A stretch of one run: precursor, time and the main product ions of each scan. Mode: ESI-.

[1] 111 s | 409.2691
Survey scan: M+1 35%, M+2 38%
m/z 相対強度
59.012 0.034
63.962 0.103
78.959 0.137
79.951 0.034
88.022 0.068
110.986 0.171
112.990 0.068
146.023 0.034
152.994 0.034
169.018 0.034
169.058 0.034
377.237 0.068
377.262 0.068
409.272 1.000

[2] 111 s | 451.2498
m/z 相対強度
61.988 0.500
61.995 0.500
74.005 0.500
78.951 0.250
110.989 0.250
114.038 0.500
115.038 0.250
117.962 0.500
120.964 0.250
150.066 0.250
255.226 0.500
283.255 0.750
288.143 0.750
409.267 1.000

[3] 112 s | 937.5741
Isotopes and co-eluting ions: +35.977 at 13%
m/z 相対強度
61.985 0.091
63.965 0.143
119.948 0.364
132.050 0.182
141.015 0.091
146.965 0.182
168.062 0.143
178.982 0.091
179.034 0.182
180.015 1.000
671.454 0.091
742.542 0.182
821.506 0.377
937.575 0.844

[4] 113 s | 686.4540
m/z 相対強度
168.044 0.250
171.100 0.250
253.214 1.000
254.219 0.250
255.229 0.250
267.217 0.250
268.230 0.250
279.226 0.250
281.251 0.500
327.224 0.250
327.234 0.250
450.270 0.250
634.405 0.250
650.320 0.500

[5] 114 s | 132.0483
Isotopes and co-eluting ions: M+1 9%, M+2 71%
m/z 相対強度
59.015 1.000
104.048 1.000
132.047 1.000

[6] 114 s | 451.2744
m/z 相対強度
59.019 0.102
61.992 0.204
78.957 0.204
114.040 0.102
117.959 0.307
120.966 0.102
136.052 0.102
138.977 0.102
158.055 0.204
167.009 0.102
169.104 0.102
175.065 0.204
283.255 1.000
288.129 0.204

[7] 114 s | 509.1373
m/z 相対強度
61.989 0.147
114.037 0.280
132.045 0.147
146.970 0.147
149.059 0.147
152.996 0.280
169.099 0.280
174.055 0.147
227.030 0.147
250.054 0.280
255.112 0.147
281.242 1.000
284.261 0.280
287.138 0.560

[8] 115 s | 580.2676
m/z 相対強度
44.998 0.051
78.962 0.051
152.995 0.051
167.999 0.051
168.010 0.098
171.096 0.051
253.219 0.098
281.249 1.000
283.237 0.098
283.270 0.098
327.234 0.149
506.291 0.098
506.310 0.246
580.276 0.149

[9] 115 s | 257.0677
m/z 相対強度
41.996 0.500
42.002 1.000
61.985 1.000
77.038 0.500
83.053 0.500
134.045 0.500
137.024 0.500
150.047 0.500
161.035 0.500
192.989 0.500
196.048 0.500
214.048 0.500
214.065 1.000
220.982 0.500

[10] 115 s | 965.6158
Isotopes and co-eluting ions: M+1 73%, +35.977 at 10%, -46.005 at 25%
m/z 相対強度
63.966 0.135
132.044 0.135
179.040 0.271
180.015 0.855
770.519 0.135
770.562 0.483
770.585 0.271
771.561 0.135
849.547 1.000
883.542 0.135
906.574 0.135
906.617 0.271
906.659 0.338
965.607 0.797

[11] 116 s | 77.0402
m/z 相対強度
59.970 1.000

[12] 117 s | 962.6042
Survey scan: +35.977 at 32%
m/z 相対強度
121.029 0.208
168.061 0.208
177.032 0.208
179.036 0.208
180.025 0.396
180.034 0.208
203.031 1.000
774.518 0.208
790.552 0.208

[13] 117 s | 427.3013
m/z 相対強度
41.999 0.067
59.015 0.067
61.991 1.000
74.006 0.067
111.054 0.067
121.025 0.067
255.109 0.133
287.140 0.133
292.299 0.133
333.283 0.133
349.320 0.662
381.312 0.200
391.006 0.133
393.305 0.333

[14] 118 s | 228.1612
m/z 相対強度
61.988 0.500
61.993 1.000
79.964 0.500
83.023 0.500
148.018 0.500
167.146 0.500
223.069 0.500
224.004 0.500
225.835 0.500

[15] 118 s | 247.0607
m/z 相対強度
79.955 0.500
103.057 1.000
119.046 1.000
147.052 1.000
161.028 0.500
165.050 1.000

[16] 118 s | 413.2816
m/z 相対強度
61.992 0.333
98.024 0.333
213.068 0.333
278.278 0.333
333.283 0.333
334.287 0.333
335.295 0.667
335.310 1.000
369.245 0.333
379.270 0.333

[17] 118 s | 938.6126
m/z 相対強度
119.943 0.089
132.048 0.179
148.037 0.089
178.995 0.179
179.036 1.000
180.015 0.706
180.036 0.179
744.557 0.357
770.550 0.566
822.533 0.179
823.525 0.357
906.565 0.179
906.607 0.868
906.637 0.357

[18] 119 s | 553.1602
m/z 相対強度
61.990 0.400
114.033 0.200
121.029 0.200
147.045 0.200
165.056 0.600
169.100 0.400
284.247 0.600
287.133 1.000
291.096 0.400
328.236 0.600
365.107 0.400
409.261 0.400
409.283 0.400
553.156 0.400

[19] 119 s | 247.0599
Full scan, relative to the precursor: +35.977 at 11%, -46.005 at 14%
m/z 相対強度
59.011 0.200
61.988 0.400
72.991 0.200
79.951 0.200
103.053 0.600
111.018 0.200
118.924 0.200
119.048 0.800
147.043 1.000
156.032 0.200
165.054 0.600
165.065 0.200
173.002 0.200

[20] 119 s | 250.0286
m/z 相対強度
59.012 0.175
61.988 0.556
72.997 0.175
80.913 0.175
108.042 0.175
116.992 0.175
119.054 0.175
122.063 0.350
132.021 0.263
138.054 0.175
147.048 0.437
150.057 1.000
166.048 0.175
235.119 0.263

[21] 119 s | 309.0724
m/z 相対強度
59.016 0.292
72.996 0.194
80.967 0.097
96.959 0.292
103.054 0.194
119.942 0.097
121.025 0.097
122.061 0.097
129.053 0.097
147.045 1.000
152.082 0.097
165.054 0.486
170.995 0.097
250.153 0.292

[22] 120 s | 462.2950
m/z 相対強度
61.988 0.333
78.960 0.666
140.016 0.666
165.054 1.000
165.063 0.333
169.095 0.333
192.006 0.333
196.036 1.000
274.007 0.333
281.246 0.333
282.251 0.333
283.255 0.333
287.126 0.333
375.049 0.333

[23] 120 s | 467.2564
m/z 相対強度
61.989 0.333
78.960 0.333
121.029 0.333
125.099 0.333
129.054 0.333
192.051 0.667
287.142 0.333
307.277 0.667
339.267 0.333
351.266 1.000
385.248 0.333
407.222 0.667
407.242 0.667
409.267 1.000

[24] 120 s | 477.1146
m/z 相対強度
74.005 0.438
78.954 0.146
120.963 0.146
121.031 0.292
138.975 0.146
169.091 0.146
171.054 0.146
192.055 1.000
225.086 0.146
281.239 0.146
283.251 0.146
284.266 0.146
287.140 0.583
309.285 0.292

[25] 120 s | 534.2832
m/z 相対強度
44.998 0.154
61.989 0.077
78.957 0.077
152.998 0.077
170.057 0.077
171.054 0.077
174.053 0.077
192.043 0.154
250.042 0.077
255.112 0.077
281.244 1.000
287.135 0.154
309.275 0.154
491.135 0.154

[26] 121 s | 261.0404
m/z 相対強度
59.015 0.344
61.991 0.656
71.991 0.344
74.024 0.344
79.956 0.344
103.053 0.656
106.043 1.000
116.928 0.656
117.059 0.344
119.048 0.344
121.020 0.344
134.027 0.344
146.025 0.344
223.958 0.656

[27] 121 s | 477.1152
m/z 相対強度
74.010 0.246
78.957 0.187
84.004 0.064
89.022 0.064
91.057 0.064
121.028 0.123
149.069 0.123
158.062 0.123
169.095 0.123
192.049 1.000
281.239 0.187
281.253 0.123
283.258 0.123
284.266 0.123

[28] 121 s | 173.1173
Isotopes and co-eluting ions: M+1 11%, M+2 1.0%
m/z 相対強度
41.997 0.250
76.972 0.250
79.959 0.500
80.920 0.250
109.037 0.500
116.045 0.250
127.121 0.250
136.924 0.250
136.935 1.000
136.950 0.250
143.060 0.500

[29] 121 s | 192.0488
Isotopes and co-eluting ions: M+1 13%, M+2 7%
m/z 相対強度
71.990 0.225
74.009 1.000
79.956 0.056
92.999 0.056
134.023 0.169
177.023 0.056

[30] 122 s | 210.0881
m/z 相対強度
41.997 0.500
59.012 0.500
61.989 1.000
74.004 0.500
96.014 1.000
139.036 0.500
151.058 0.500
177.026 0.500

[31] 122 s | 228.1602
m/z 相対強度
41.999 0.333
59.010 0.333
61.994 0.667
69.010 0.667
79.958 0.667
96.958 0.333
148.027 1.000
183.014 0.333
192.049 0.333
211.122 0.333

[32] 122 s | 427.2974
m/z 相対強度
61.991 1.000
74.027 0.250
349.317 1.000

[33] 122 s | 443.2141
m/z 相対強度
152.995 0.104
192.046 0.104
307.277 0.209
350.027 0.104
351.250 0.104
397.031 1.000
398.020 0.104
399.125 0.104
399.271 0.104
407.223 0.104

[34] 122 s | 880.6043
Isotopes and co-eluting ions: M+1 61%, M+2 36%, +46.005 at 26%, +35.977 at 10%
m/z 相対強度
77.043 0.040
94.923 0.040
119.942 0.040
121.031 0.768
148.042 0.040
255.237 0.061
281.246 0.081
506.322 0.061
722.463 0.040
744.543 1.000
745.570 0.061
806.553 0.081
806.581 0.101
880.596 0.993

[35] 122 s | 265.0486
m/z 相対強度
61.989 1.000
63.963 0.200
77.043 0.800
96.962 1.000
121.040 0.800
132.053 0.200
148.943 0.200
180.034 0.200

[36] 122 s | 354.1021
m/z 相対強度
79.955 0.667
79.960 0.667
80.963 0.333
93.035 0.667
94.036 0.333
184.053 0.333
195.048 0.333
196.035 0.333
216.076 1.000
272.071 0.333
272.085 0.333
273.085 0.333
274.098 0.667
290.093 0.667

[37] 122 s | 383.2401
m/z 相対強度
59.009 0.200
93.035 0.200
121.028 0.200
216.072 0.200
223.181 0.200
267.166 0.200
290.076 0.200
339.264 0.200
354.050 1.000

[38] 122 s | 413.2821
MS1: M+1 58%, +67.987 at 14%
m/z 相対強度
59.017 0.200
61.989 0.200
212.057 0.200
335.303 1.000
354.058 0.400
367.280 0.200
375.025 0.200
379.279 0.200
379.314 0.200

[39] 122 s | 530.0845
m/z 相対強度
278.278 0.500
287.133 0.500
305.256 1.000
335.316 1.000
379.284 0.500
457.069 0.500
459.078 0.500
486.081 1.000
486.103 1.000
487.080 0.500

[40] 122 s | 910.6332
m/z 相対強度
92.928 0.210
107.047 0.105
165.049 0.210
178.993 0.210
179.034 0.565
180.010 0.210
716.523 0.315
717.532 0.210
770.562 1.000
770.601 0.420
774.549 0.210
847.554 0.210
906.599 0.525
907.632 0.210

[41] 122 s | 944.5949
m/z 相対強度
141.015 0.250
179.031 0.250
185.040 0.250
716.531 0.500
744.558 0.250
766.538 0.250
770.546 0.250
772.588 0.250
906.583 0.250
910.534 1.000
910.615 0.500
911.552 0.750

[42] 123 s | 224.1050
m/z 相対強度
61.990 1.000
71.015 0.250

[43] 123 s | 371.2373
m/z 相対強度
59.011 0.500
59.018 0.250
74.024 1.000
132.048 0.250
134.065 0.500
156.995 0.250
174.055 0.250
192.059 0.250
223.023 0.250
236.236 0.250
293.263 0.750
309.087 0.250
337.246 0.500

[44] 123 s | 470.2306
m/z 相対強度
61.984 0.203
74.026 0.101
111.054 0.101
115.036 0.101
165.052 0.101
216.078 0.101
238.244 0.203
250.251 0.101
269.244 0.101
279.282 0.101
307.272 1.000
339.241 0.101
339.266 0.203
351.261 0.406

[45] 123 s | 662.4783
m/z 相対強度
171.096 0.223
199.131 0.112
201.109 0.112
227.197 1.000
255.226 0.223
281.242 0.112
307.267 0.112
351.253 0.112
375.223 0.112
452.278 0.223
508.294 0.112
662.469 0.766

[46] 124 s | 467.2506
m/z 相対強度
59.013 0.200
61.991 0.200
111.018 0.200
121.025 0.200
153.003 0.600
192.045 0.200
307.265 0.400
307.284 0.400
317.106 0.200
320.266 0.200
323.127 0.200
338.258 0.200
351.266 1.000
385.240 0.400

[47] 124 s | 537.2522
m/z 相対強度
152.993 1.000
192.047 0.500
299.129 0.500
351.242 0.500
396.080 0.500

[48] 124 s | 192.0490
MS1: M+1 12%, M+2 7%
m/z 相対強度
42.000 0.031
66.006 0.031
71.992 0.282
74.010 1.000
99.982 0.031
106.031 0.031
117.031 0.063
121.026 0.031
122.015 0.031
122.022 0.063
134.023 0.433
149.037 0.063
150.016 0.063
177.028 0.173

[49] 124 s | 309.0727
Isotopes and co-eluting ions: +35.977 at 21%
m/z 相対強度
72.993 0.131
92.928 0.131
96.960 0.262
103.049 0.131
115.043 0.131
121.029 0.262
122.974 0.131
134.026 0.262
135.038 0.131
147.042 1.000
152.082 0.131
165.056 0.712
224.048 0.131

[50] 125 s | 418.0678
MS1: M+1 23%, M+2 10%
m/z 相対強度
59.016 0.037
61.990 0.297
74.009 0.477
77.043 0.037
78.958 0.037
121.031 0.056
171.058 0.118
174.059 0.037
180.062 0.037
192.049 1.000
193.054 0.056
277.026 0.056
289.098 0.037
307.267 0.186

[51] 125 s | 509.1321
m/z 相対強度
61.981 0.091
74.004 0.091
114.039 0.364
149.061 0.182
158.030 0.182
169.095 0.364
174.051 0.182
192.051 0.364
250.056 0.182
255.116 0.273
281.063 0.182
281.247 1.000
287.138 0.825
311.075 0.182

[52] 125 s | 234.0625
m/z 相対強度
150.052 1.000
164.063 1.000
191.048 1.000

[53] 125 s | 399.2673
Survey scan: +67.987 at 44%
m/z 相対強度
42.000 0.200
74.021 0.200
250.249 0.200
252.267 0.200
321.291 1.000
351.227 0.200
353.289 0.400

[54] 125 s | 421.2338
m/z 相対強度
59.016 0.333
74.020 0.333
307.282 1.000
321.268 0.333
321.283 0.333
351.253 0.667
365.271 0.333
399.277 0.333

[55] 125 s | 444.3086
m/z 相対強度
253.221 0.500
307.270 0.500
351.271 1.000
351.287 0.500
398.020 0.500
444.306 0.500

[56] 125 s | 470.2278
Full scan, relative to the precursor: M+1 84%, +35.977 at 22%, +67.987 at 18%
m/z 相対強度
61.985 0.500
307.262 0.500
351.253 1.000
385.257 0.500
470.231 1.000

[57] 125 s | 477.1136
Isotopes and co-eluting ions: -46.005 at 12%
m/z 相対強度
59.012 0.036
61.983 0.036
61.991 0.072
74.006 0.143
77.037 0.072
78.957 0.036
120.964 0.036
121.019 0.036
121.028 0.107
158.059 0.072
171.063 0.107
192.046 1.000
281.249 0.107
287.130 0.072

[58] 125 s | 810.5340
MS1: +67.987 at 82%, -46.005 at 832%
m/z 相対強度
61.984 0.333
121.026 0.333
192.049 0.666
281.242 0.333
419.239 0.333
674.484 0.333
674.505 0.666
716.501 0.666
723.491 0.333
750.521 0.666
750.544 0.666
758.545 1.000
758.568 0.666
760.559 0.666

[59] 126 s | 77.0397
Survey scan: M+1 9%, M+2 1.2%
m/z 相対強度
59.970 1.000

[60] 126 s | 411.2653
m/z 相対強度
41.997 0.282
61.985 0.141
111.058 0.423
276.259 0.141
321.276 0.141
333.291 1.000
340.282 0.141
351.219 0.141
365.287 0.564
377.267 0.423
377.278 0.141

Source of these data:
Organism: Homo sapiens
Mass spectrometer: ABI Sciex 6600 TripleTOF
Genotype: wild type
Material: Cultured cells
Strain: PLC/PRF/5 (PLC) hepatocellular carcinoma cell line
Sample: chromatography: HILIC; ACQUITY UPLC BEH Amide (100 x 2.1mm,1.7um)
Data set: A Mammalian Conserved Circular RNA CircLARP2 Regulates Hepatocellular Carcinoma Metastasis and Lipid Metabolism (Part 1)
